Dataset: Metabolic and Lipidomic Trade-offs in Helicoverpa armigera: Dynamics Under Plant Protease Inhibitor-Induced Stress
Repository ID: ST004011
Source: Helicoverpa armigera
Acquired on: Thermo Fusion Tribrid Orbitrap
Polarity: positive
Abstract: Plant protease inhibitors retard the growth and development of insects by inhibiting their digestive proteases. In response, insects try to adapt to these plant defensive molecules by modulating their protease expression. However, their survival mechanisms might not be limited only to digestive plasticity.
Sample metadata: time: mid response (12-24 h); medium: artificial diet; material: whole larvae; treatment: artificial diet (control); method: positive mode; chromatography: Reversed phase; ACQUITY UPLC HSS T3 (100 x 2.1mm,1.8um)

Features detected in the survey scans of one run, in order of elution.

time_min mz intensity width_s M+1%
3.58 977.634 6.9e4 25 -
3.58 826.518 5.7e4 32 -
3.58 367.402 4.1e4 14 -
3.58 884.269 3.7e4 20 -
3.58 416.371 3.3e4 9 -
3.61 512.412 2.4e5 14 25
3.61 1047.146 1.5e5 11 97
3.61 525.272 1.1e5 30 -
3.61 544.359 1.1e5 14 -
3.61 1044.587 9.9e4 12 -
3.61 1002.598 8.7e4 12 63
3.61 522.284 8.4e4 11 -
3.61 523.324 8.3e4 12 -
3.61 816.282 7.6e4 25 -
3.61 670.279 5.8e4 28 -
3.61 564.328 5.3e4 11 -
3.61 912.599 5.0e4 12 -
3.61 394.293 4.8e4 16 -
3.61 540.243 4.7e4 16 -
3.61 582.228 4.6e4 21 -
3.61 917.581 4.6e4 9 -
3.61 810.265 4.2e4 20 -
3.61 462.391 3.9e4 21 -
3.61 449.266 3.8e4 18 -
3.61 591.256 3.6e4 16 -
3.64 991.548 2.0e5 11 61
3.64 467.276 1.8e5 12 26
3.64 455.283 1.7e5 20 26
3.64 1007.523 1.5e5 12 59
3.64 368.350 9.0e4 11 -
3.64 910.634 5.0e4 12 72
3.64 286.272 4.3e4 14 -
3.64 604.290 4.1e4 12 -
3.64 319.188 3.9e4 11 -
3.67 337.199 5.8e5 16 24
3.67 400.376 5.6e5 20 29
3.67 570.349 2.7e5 14 44
3.67 351.178 2.3e5 16 19
3.67 462.295 1.7e5 18 35
3.67 592.257 1.5e5 34 -
